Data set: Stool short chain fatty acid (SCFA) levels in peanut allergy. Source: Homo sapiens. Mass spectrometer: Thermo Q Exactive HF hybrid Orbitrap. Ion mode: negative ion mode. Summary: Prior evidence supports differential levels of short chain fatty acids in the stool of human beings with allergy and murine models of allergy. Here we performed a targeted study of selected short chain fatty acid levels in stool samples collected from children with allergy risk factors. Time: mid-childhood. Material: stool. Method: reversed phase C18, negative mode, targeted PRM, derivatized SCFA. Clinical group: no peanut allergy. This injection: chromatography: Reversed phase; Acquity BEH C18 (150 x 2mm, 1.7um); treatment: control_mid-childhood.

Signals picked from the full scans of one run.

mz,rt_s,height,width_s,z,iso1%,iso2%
252.994,530,6.3e3,3,-,-,-
260.005,531,6.8e3,3,-,-,-
433.013,531,6.5e3,5,-,-,-
284.981,531,6.3e3,2,-,-,-
439.889,531,1.7e4,60,-,-,-
433.872,531,8.2e3,18,-,-,-
226.918,531,7.0e3,8,-,-,-
164.928,532,1.0e4,3,-,-,-
411.011,532,7.1e3,14,-,-,-
259.934,532,6.9e3,4,-,-,-
259.856,532,6.4e3,2,-,-,-
220.984,532,6.3e3,3,-,-,-
228.964,532,7.1e3,6,-,-,-
209.919,532,6.5e3,4,-,-,-
181.976,532,1.2e4,3,-,-,-
349.030,532,7.4e3,8,-,-,-
229.901,532,6.0e3,3,-,-,-
259.021,532,5.9e3,2,-,-,-
189.889,532,6.4e3,2,-,-,-
295.041,532,6.3e3,6,-,-,-
377.045,533,6.5e3,3,-,-,-
375.029,533,6.1e3,2,-,-,-
322.141,533,3.1e4,3,-,-,-
248.005,533,1.2e4,25,-,-,-
275.907,533,8.1e3,6,-,-,-
277.012,533,1.3e4,21,-,-,-
222.911,533,7.5e3,6,-,-,-
333.939,534,8.2e3,17,-,-,-
226.900,534,7.1e3,6,-,-,-
164.895,534,6.3e3,4,-,-,-
154.918,534,6.1e3,3,-,-,-
208.984,534,2.0e4,23,-,-,-
235.990,534,2.0e4,8,-,-,-
317.043,534,8.5e3,32,-,-,-
367.040,534,6.9e3,6,-,-,-
433.013,534,6.3e3,1,-,-,-
200.919,534,6.1e3,6,-,-,-
186.998,534,6.9e3,5,-,-,-
186.929,534,6.6e3,5,-,-,-
441.021,534,6.3e3,3,-,-,-
207.984,534,6.2e3,6,-,-,-
256.847,534,8.2e3,24,-,-,-
184.895,534,8.0e3,4,-,-,-
300.992,535,1.9e4,33,-,-,-
171.066,535,6.6e3,2,-,-,-
305.007,535,2.4e4,41,-,-,-
219.862,535,8.0e3,7,-,-,-
185.006,535,6.5e3,7,-,-,-
327.992,535,5.8e3,5,-,-,-
464.118,535,2.1e4,2,-,-,-
154.995,535,7.8e3,14,-,-,-
277.185,536,7.5e3,14,-,-,-
469.110,536,7.1e3,2,-,-,-
381.000,536,6.9e3,2,-,-,-
159.102,536,8.4e3,13,-,-,-
452.195,536,1.6e4,3,-,-,-
237.111,536,1.5e4,5,-,-,-
312.973,536,1.2e4,9,-,-,-
174.997,536,1.0e4,8,-,-,-
299.033,536,6.7e3,5,-,-,-
425.026,536,6.4e3,4,-,-,-
297.017,537,7.6e3,16,-,-,-
207.877,537,6.2e3,2,-,-,-
189.889,537,6.2e3,2,-,-,-
347.014,537,7.8e3,9,-,-,-
433.872,537,7.0e3,6,-,-,-
216.937,537,6.3e3,7,-,-,-
164.895,537,8.0e3,8,-,-,-
343.907,537,7.5e3,7,-,-,-
424.819,537,6.7e3,4,-,-,-
377.025,537,6.0e3,2,-,-,-
495.029,537,7.6e3,2,-,-,-
234.984,537,7.0e3,2,-,-,-
302.092,538,3.1e4,3,-,-,-
334.103,538,2.8e4,3,-,-,-
329.111,538,2.4e4,3,-,-,-
304.918,538,1.0e4,49,-,-,-
259.856,538,7.2e3,15,-,-,-
364.878,538,6.9e3,2,-,-,-
226.901,538,6.6e3,10,-,-,-
195.007,538,6.4e3,3,-,-,-
363.006,538,2.0e4,3,-,-,-
488.829,538,6.5e3,4,-,-,-
411.038,538,6.2e3,1,-,-,-
365.003,538,1.7e4,3,-,-,-
344.145,538,1.4e4,3,-,-,-
267.112,538,1.0e4,3,-,-,-
304.089,538,9.2e3,2,-,-,-
234.158,538,7.0e3,21,-,-,-
286.913,538,6.6e3,18,-,-,-
352.988,538,1.1e4,58,-,-,-
247.924,538,9.3e3,25,-,-,-
345.018,538,8.2e3,15,-,-,-
355.004,538,7.6e3,9,-,-,-
173.081,539,7.4e3,8,-,-,-
275.906,539,6.2e3,5,-,-,-
441.021,539,5.9e3,2,-,-,-
341.126,539,2.0e4,3,-,-,-
261.017,539,1.8e4,22,-,-,-
314.874,539,7.6e3,3,-,-,-
181.009,539,7.3e3,7,-,-,-
229.901,539,6.9e3,4,-,-,-
382.999,539,6.1e3,3,-,-,-
187.941,539,7.7e3,15,-,-,-
436.878,539,6.4e3,2,-,-,-
301.032,540,8.0e3,5,-,-,-
443.017,540,6.4e3,2,-,-,-
221.903,540,6.3e3,5,-,-,-
235.862,540,1.9e4,9,-,-,-
174.997,540,9.4e3,10,-,-,-
171.066,540,6.9e3,10,-,-,-
174.914,540,7.6e3,4,-,-,-
466.998,540,7.1e3,2,-,-,-
367.040,540,7.0e3,4,-,-,-
255.010,540,6.2e3,3,-,-,-
343.003,540,5.8e3,3,-,-,-
469.112,541,8.1e3,1,-,-,-
187.873,541,7.9e3,2,-,-,-
477.039,541,7.4e3,5,-,-,-
374.014,541,7.3e3,2,-,-,-
154.995,541,7.2e3,3,-,-,-
405.001,541,6.5e3,3,-,-,-
207.878,541,6.5e3,3,-,-,-
272.899,541,9.5e3,58,-,-,-
314.875,541,6.9e3,3,-,-,-
222.911,541,7.9e3,3,-,-,-
343.907,541,6.9e3,4,-,-,-
427.005,541,6.9e3,4,-,-,-
249.036,541,6.8e3,2,-,-,-
423.008,541,9.8e3,27,-,-,-
421.013,541,6.6e3,3,-,-,-
337.188,542,1.1e4,3,-,-,-
219.845,542,8.8e3,7,-,-,-
333.055,542,7.7e3,12,-,-,-
190.993,542,3.0e4,42,-,-,-
170.987,542,2.0e4,16,-,-,-
327.992,542,8.1e3,11,-,-,-
409.015,542,5.8e3,4,-,-,-
229.994,542,9.8e3,22,-,-,-
249.964,542,7.5e3,7,-,-,-
161.893,542,7.1e3,7,-,-,-
362.942,542,7.1e3,1,-,-,-
347.244,543,2.8e4,3,-,-,-
235.991,543,1.9e4,4,-,-,-
235.860,543,1.0e4,1,-,-,-
186.998,543,8.2e3,7,-,-,-
377.025,543,7.0e3,4,-,-,-
164.928,543,8.7e3,3,-,-,-
349.030,543,7.5e3,6,-,-,-
207.984,543,6.7e3,5,-,-,-
154.995,543,6.3e3,3,-,-,-
307.875,543,5.8e3,6,-,-,-
495.029,544,7.7e3,10,-,-,-
322.887,544,6.9e3,4,-,-,-
312.992,544,6.3e3,3,-,-,-
174.998,544,8.2e3,3,-,-,-
324.017,544,6.8e3,10,-,-,-
269.026,544,6.0e3,2,-,-,-
388.183,544,8.3e3,2,-,-,-
283.947,544,7.9e3,7,-,-,-
286.976,544,7.7e3,4,-,-,-
382.999,544,6.7e3,3,-,-,-
424.819,544,6.2e3,2,-,-,-
299.027,545,1.3e4,3,-,-,-
363.043,545,1.2e4,2,-,-,-
185.003,545,9.5e3,54,-,-,-
436.152,545,7.0e3,2,-,-,-
470.144,545,1.9e4,3,-,-,-
345.032,545,1.5e4,2,-,-,-
342.825,545,6.3e3,2,-,-,-
408.993,545,6.1e3,2,-,-,-
362.942,545,5.8e3,4,-,-,-
235.990,545,1.9e4,4,-,-,-
375.029,545,7.2e3,5,-,-,-
217.029,545,6.3e3,5,-,-,-
405.001,545,6.0e3,3,-,-,-
150.946,546,7.2e3,13,-,-,-
299.033,546,7.0e3,7,-,-,-
234.158,546,5.8e3,3,-,-,-
281.138,546,3.0e4,3,-,-,-
246.158,546,7.4e3,2,-,-,-
222.088,546,6.8e3,2,-,-,-
443.017,546,6.1e3,5,-,-,-
249.964,546,6.0e3,2,-,-,-
227.012,546,6.0e3,4,-,-,-
308.157,546,1.5e4,3,-,-,-
379.040,546,9.0e3,19,-,-,-
166.014,546,1.3e4,29,-,-,-
292.011,546,8.9e3,13,-,-,-
329.044,546,7.6e3,15,-,-,-
347.014,546,7.4e3,5,-,-,-
342.052,546,6.5e3,2,-,-,-
200.919,546,6.3e3,3,-,-,-
162.998,546,6.3e3,2,-,-,-
283.135,547,1.1e4,2,-,-,-
322.998,547,1.1e4,11,-,-,-
243.148,547,7.8e3,2,-,-,-
219.009,547,9.5e3,55,-,-,-
442.895,547,8.2e3,3,-,-,-
376.986,547,7.2e3,2,-,-,-
269.026,547,6.6e3,3,-,-,-
403.879,547,6.2e3,3,-,-,-
227.967,547,5.9e3,3,-,-,-
259.021,547,7.1e3,2,-,-,-
256.847,547,6.6e3,2,-,-,-
158.892,547,6.6e3,2,-,-,-
324.859,547,5.9e3,5,-,-,-
266.115,548,8.0e3,2,-,-,-
370.996,548,6.0e3,4,-,-,-
235.862,548,1.9e4,7,-,-,-
406.236,548,1.8e4,3,-,-,-
174.998,548,1.1e4,3,-,-,-
153.016,548,7.8e3,6,-,-,-
166.907,548,7.4e3,6,-,-,-
349.031,548,7.4e3,3,-,-,-
295.041,548,6.0e3,3,-,-,-
227.012,548,5.9e3,2,-,-,-
253.108,548,2.7e4,10,-,-,-
443.097,548,1.8e4,2,-,-,-
324.176,548,1.8e4,3,-,-,-
164.928,548,1.1e4,3,-,-,-
187.941,548,7.9e3,4,-,-,-
343.023,548,6.3e3,1,-,-,-
415.138,549,1.1e4,2,-,-,-
212.911,549,9.0e3,34,-,-,-
150.946,549,5.9e3,3,-,-,-
204.989,549,7.6e3,4,-,-,-
172.830,549,7.5e3,4,-,-,-
311.834,549,9.4e3,9,-,-,-
307.875,549,7.2e3,2,-,-,-
181.010,549,6.8e3,2,-,-,-
160.935,550,1.7e4,60,-,-,-
408.225,550,1.3e4,2,-,-,-
335.054,550,8.6e3,9,-,-,-
174.914,550,8.1e3,8,-,-,-
195.005,550,7.9e3,8,-,-,-
237.101,550,1.7e4,3,-,-,-
332.998,550,1.6e4,30,-,-,-
346.998,550,9.3e3,52,-,-,-
259.856,550,7.2e3,2,-,-,-
334.993,550,1.2e4,2,-,-,-
247.020,550,1.1e4,50,-,-,-
174.998,550,1.1e4,4,-,-,-
344.980,550,2.4e4,11,-,-,-
282.110,550,1.6e4,3,-,-,-
301.032,550,8.0e3,4,-,-,-
309.015,550,6.5e3,4,-,-,-
312.173,551,1.9e4,12,-,-,-
318.983,551,1.3e4,13,-,-,-
228.964,551,8.2e3,3,-,-,-
152.996,551,1.3e4,49,-,-,-
251.051,551,1.1e4,36,-,-,-
194.906,551,1.1e4,58,-,-,-
212.998,551,9.6e3,22,-,-,-
374.014,551,9.3e3,9,-,-,-
339.110,551,1.7e4,2,-,-,-
347.034,551,1.4e4,49,-,-,-
287.013,551,9.7e3,2,-,-,-
477.039,551,7.8e3,7,-,-,-
283.947,551,7.6e3,4,-,-,-
245.226,551,3.0e4,3,-,-,-
186.998,551,1.5e4,2,-,-,-
294.999,551,9.0e3,14,-,-,-
180.812,551,8.8e3,2,-,-,-
184.896,551,7.3e3,2,-,-,-
417.001,552,1.7e4,10,-,-,-
463.023,552,1.6e4,17,-,-,-
181.976,552,1.6e4,20,-,-,-
202.994,552,1.4e4,12,-,-,-
317.007,552,2.9e4,2,-,-,-
351.045,552,2.7e4,5,-,-,-
283.022,552,2.5e4,29,-,-,-
405.017,552,2.3e4,4,-,-,-
449.007,552,1.9e4,4,-,-,-
329.839,552,1.6e4,60,-,-,-
393.020,552,1.1e4,5,-,-,-
331.023,553,2.7e4,47,-,-,-
170.987,553,2.2e4,7,-,-,-
269.002,553,1.7e4,2,-,-,-
180.989,553,3.0e4,3,-,-,-
347.055,553,3.0e4,4,-,-,-
381.020,553,2.9e4,5,-,-,-
269.042,553,2.4e4,4,-,-,-
327.085,553,1.8e4,2,-,-,-
309.154,554,3.2e4,5,-,-,-
333.177,554,2.6e4,4,-,-,-
224.999,554,2.5e4,6,-,-,-
469.189,554,2.2e4,4,-,-,-
247.956,554,2.1e4,4,-,-,-
265.011,554,3.1e4,5,-,-,-
369.019,554,2.9e4,5,-,-,-
285.001,554,2.8e4,6,-,-,-
235.991,554,2.4e4,5,-,-,-
248.999,554,2.4e4,5,-,-,-
445.033,554,1.7e4,7,-,-,-
238.995,555,3.3e4,41,-,-,-
299.016,555,3.0e4,4,-,-,-
452.924,555,2.9e4,5,-,-,-
319.023,555,2.9e4,6,-,-,-
331.003,555,2.9e4,6,-,-,-
362.091,555,2.9e4,5,-,-,-
389.078,555,2.6e4,4,-,-,-
242.412,555,2.4e4,4,-,-,-
353.088,555,2.3e4,5,-,-,-
151.039,555,2.3e4,19,-,-,-
457.065,555,1.8e4,4,-,-,-
160.892,555,1.7e4,6,-,-,-
162.019,555,1.6e4,11,-,-,-
216.993,555,2.7e4,20,-,-,-
252.991,555,2.7e4,18,-,-,-
170.987,555,2.3e4,3,-,-,-
185.916,555,3.3e4,4,-,-,-
423.167,555,3.2e4,4,-,-,-
225.016,555,3.0e4,7,-,-,-
165.019,555,2.9e4,37,-,-,-
235.020,555,2.8e4,5,-,-,-
421.884,555,2.8e4,8,-,-,-
278.119,555,3.0e4,2,-,-,-
317.007,555,2.8e4,50,-,-,-
446.907,555,2.6e4,5,-,-,-
230.987,555,2.3e4,6,-,-,-
449.007,555,1.6e4,2,-,-,-
310.164,556,2.3e4,1,-,-,-
182.900,556,1.8e4,14,-,-,-
332.996,556,2.2e4,4,-,-,-
228.903,556,1.6e4,5,-,-,-
223.902,556,1.4e4,12,-,-,-
405.001,556,1.2e4,2,-,-,-
300.903,556,1.6e4,12,-,-,-
178.050,556,1.4e4,3,-,-,-
447.128,557,2.3e4,3,-,-,-
385.091,557,2.0e4,2,-,-,-
220.913,557,1.7e4,11,-,-,-
258.916,557,1.5e4,5,-,-,-
234.934,557,1.2e4,12,-,-,-
251.051,557,1.1e4,11,-,-,-
197.003,557,8.5e3,2,-,-,-
445.032,557,1.3e4,12,-,-,-
267.909,557,1.1e4,10,-,-,-
163.941,557,9.7e3,11,-,-,-
160.841,557,7.7e3,4,-,-,-
234.762,557,3.1e4,5,-,-,-
171.831,557,2.2e4,2,-,-,-
374.907,557,1.9e4,14,-,-,-
265.911,557,1.8e4,12,-,-,-
215.129,557,1.5e4,12,-,-,-
315.008,557,1.5e4,12,-,-,-
165.894,557,1.4e4,12,-,-,-
236.996,557,1.2e4,12,-,-,-
367.040,557,1.1e4,7,-,-,-
166.907,557,9.8e3,7,-,-,-
228.964,557,9.7e3,5,-,-,-
240.929,557,1.4e4,11,-,-,-
201.906,557,1.3e4,12,-,-,-
199.000,557,1.3e4,11,-,-,-
350.859,557,1.0e4,10,-,-,-
230.766,558,3.2e4,14,-,-,-
237.101,558,1.8e4,3,-,-,-
334.993,558,1.4e4,3,-,-,-
279.955,558,1.3e4,11,-,-,-
236.759,558,1.0e4,8,-,-,-
242.014,558,9.3e3,3,-,-,-
163.897,558,3.0e4,12,-,-,-
309.857,558,1.3e4,11,-,-,-
164.928,558,1.2e4,4,-,-,-
312.973,558,1.0e4,3,-,-,-
194.905,558,9.6e3,11,-,-,-
174.926,558,8.5e3,3,-,-,-
255.822,558,2.8e4,12,-,-,-
282.110,558,2.3e4,3,-,-,-
267.848,558,2.0e4,11,-,-,-
273.919,558,1.2e4,11,-,-,-
170.987,558,1.0e4,2,-,-,-
433.094,558,8.0e3,2,-,-,-
299.033,558,6.9e3,2,-,-,-
193.932,559,1.1e4,9,-,-,-
263.015,559,7.9e3,5,-,-,-
294.010,559,7.7e3,5,-,-,-
207.005,559,7.3e3,3,-,-,-
187.941,559,7.2e3,6,-,-,-
160.935,559,1.6e4,12,-,-,-
199.805,559,1.0e4,11,-,-,-
343.023,559,9.0e3,4,-,-,-
311.017,559,8.8e3,2,-,-,-
219.008,559,8.4e3,9,-,-,-
248.080,559,6.5e3,3,-,-,-
213.015,559,1.7e4,13,-,-,-
214.994,559,8.4e3,2,-,-,-
326.188,559,2.5e4,6,-,-,-
420.842,559,1.5e4,13,-,-,-
172.830,559,8.0e3,2,-,-,-
162.838,559,7.4e3,2,-,-,-
201.932,559,7.0e3,2,-,-,-
170.987,560,1.3e4,4,-,-,-
215.013,560,1.2e4,3,-,-,-
330.900,560,9.6e3,8,-,-,-
249.016,560,8.7e3,2,-,-,-
327.992,560,7.5e3,3,-,-,-
265.851,560,2.7e4,13,-,-,-
409.091,560,2.4e4,3,-,-,-
